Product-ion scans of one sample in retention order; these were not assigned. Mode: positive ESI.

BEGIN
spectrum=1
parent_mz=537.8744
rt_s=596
{131.078, 209}
{133.084, 246}
{165.091, 257}
{166.091, 191}
{168.102, 213}
{177.110, 272}
{190.122, 235}
{221.139, 202}
{332.062, 217}
{417.231, 198}
{430.280, 209}
{466.259, 224}
{526.887, 191}
{529.363, 999}
{529.868, 485}
{530.386, 206}
{535.234, 220}
{537.875, 599}
END

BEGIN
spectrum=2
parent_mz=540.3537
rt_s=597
{95.085, 40}
{133.085, 92}
{177.105, 41}
{179.154, 39}
{199.125, 59}
{205.114, 46}
{210.117, 64}
{232.128, 39}
{254.141, 38}
{300.231, 65}
{307.091, 37}
{313.280, 36}
{377.221, 40}
{529.870, 152}
{537.337, 43}
{537.875, 82}
{538.380, 67}
{540.354, 999}
END

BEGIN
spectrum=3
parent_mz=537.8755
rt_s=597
{133.085, 528}
{134.105, 359}
{177.108, 348}
{199.125, 584}
{210.114, 488}
{232.132, 544}
{406.248, 550}
{417.249, 500}
{417.749, 393}
{437.780, 365}
{527.387, 488}
{529.361, 932}
{529.869, 724}
{530.365, 432}
{535.250, 348}
{535.314, 483}
{536.320, 500}
{537.878, 999}
END

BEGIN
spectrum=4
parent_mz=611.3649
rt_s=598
{133.970, 33}
{146.979, 39}
{235.030, 41}
{279.065, 37}
{293.132, 29}
{310.144, 28}
{357.238, 42}
{401.269, 93}
{419.279, 711}
{420.279, 222}
{421.284, 44}
{422.302, 35}
{462.276, 29}
{499.245, 820}
{500.247, 269}
{501.250, 56}
{502.260, 31}
{611.369, 999}
END

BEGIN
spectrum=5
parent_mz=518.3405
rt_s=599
{133.087, 44}
{166.089, 40}
{177.109, 51}
{188.953, 38}
{205.128, 38}
{243.150, 49}
{309.196, 52}
{321.160, 38}
{343.303, 38}
{344.254, 40}
{396.253, 40}
{433.074, 40}
{507.349, 64}
{507.850, 70}
{515.365, 59}
{515.865, 42}
{516.362, 79}
{518.343, 999}
END

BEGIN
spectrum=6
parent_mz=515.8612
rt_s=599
{166.098, 257}
{168.103, 279}
{177.113, 653}
{199.123, 257}
{213.072, 356}
{221.132, 270}
{254.135, 347}
{276.153, 428}
{306.665, 261}
{333.183, 351}
{395.236, 688}
{421.232, 279}
{504.872, 274}
{505.379, 320}
{507.351, 859}
{507.847, 554}
{508.354, 999}
{515.864, 585}
END

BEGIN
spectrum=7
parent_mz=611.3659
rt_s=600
{120.967, 23}
{146.981, 96}
{192.018, 36}
{243.140, 29}
{303.224, 31}
{310.155, 35}
{373.103, 37}
{401.271, 50}
{402.265, 50}
{419.276, 999}
{420.283, 182}
{421.284, 73}
{481.234, 44}
{499.243, 714}
{500.244, 237}
{501.245, 48}
{609.343, 69}
{611.368, 938}
END

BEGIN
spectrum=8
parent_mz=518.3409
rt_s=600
{133.086, 68}
{144.077, 66}
{177.110, 45}
{210.112, 34}
{221.139, 36}
{298.170, 90}
{357.339, 51}
{377.217, 54}
{395.231, 49}
{395.725, 49}
{485.845, 36}
{507.350, 71}
{507.854, 81}
{515.322, 34}
{515.860, 72}
{516.324, 72}
{516.370, 63}
{518.344, 999}
END

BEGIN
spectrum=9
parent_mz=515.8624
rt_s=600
{109.099, 283}
{133.087, 327}
{144.074, 453}
{168.135, 245}
{177.113, 532}
{188.099, 239}
{221.141, 737}
{254.140, 286}
{276.152, 344}
{313.310, 222}
{322.245, 324}
{395.230, 416}
{395.721, 314}
{504.865, 283}
{505.378, 259}
{507.351, 845}
{507.859, 692}
{515.866, 999}
END

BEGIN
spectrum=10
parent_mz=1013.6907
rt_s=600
{467.358, 56}
{633.356, 71}
{634.353, 66}
{1013.694, 999}
END

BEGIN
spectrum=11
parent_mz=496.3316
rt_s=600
{133.101, 78}
{135.091, 84}
{177.113, 122}
{188.115, 83}
{199.094, 87}
{199.124, 75}
{243.148, 111}
{254.150, 79}
{310.200, 76}
{329.194, 78}
{344.248, 91}
{365.096, 80}
{373.202, 127}
{478.343, 78}
{485.332, 111}
{485.831, 148}
{494.821, 83}
{496.326, 999}
END

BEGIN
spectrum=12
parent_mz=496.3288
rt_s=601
{133.086, 40}
{177.114, 73}
{188.108, 50}
{190.121, 41}
{199.127, 56}
{210.112, 77}
{221.138, 51}
{254.143, 51}
{265.171, 35}
{277.153, 38}
{373.217, 57}
{485.338, 129}
{485.844, 90}
{493.330, 77}
{493.854, 54}
{494.235, 36}
{494.328, 41}
{496.330, 999}
END

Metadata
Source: Cyanobacteria
Mass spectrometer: maXis
Preparation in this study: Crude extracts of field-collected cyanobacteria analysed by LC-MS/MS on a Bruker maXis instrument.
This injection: material: field-collected marine cyanobacteria crude extract; method: maXis LC-MS/MS
Study: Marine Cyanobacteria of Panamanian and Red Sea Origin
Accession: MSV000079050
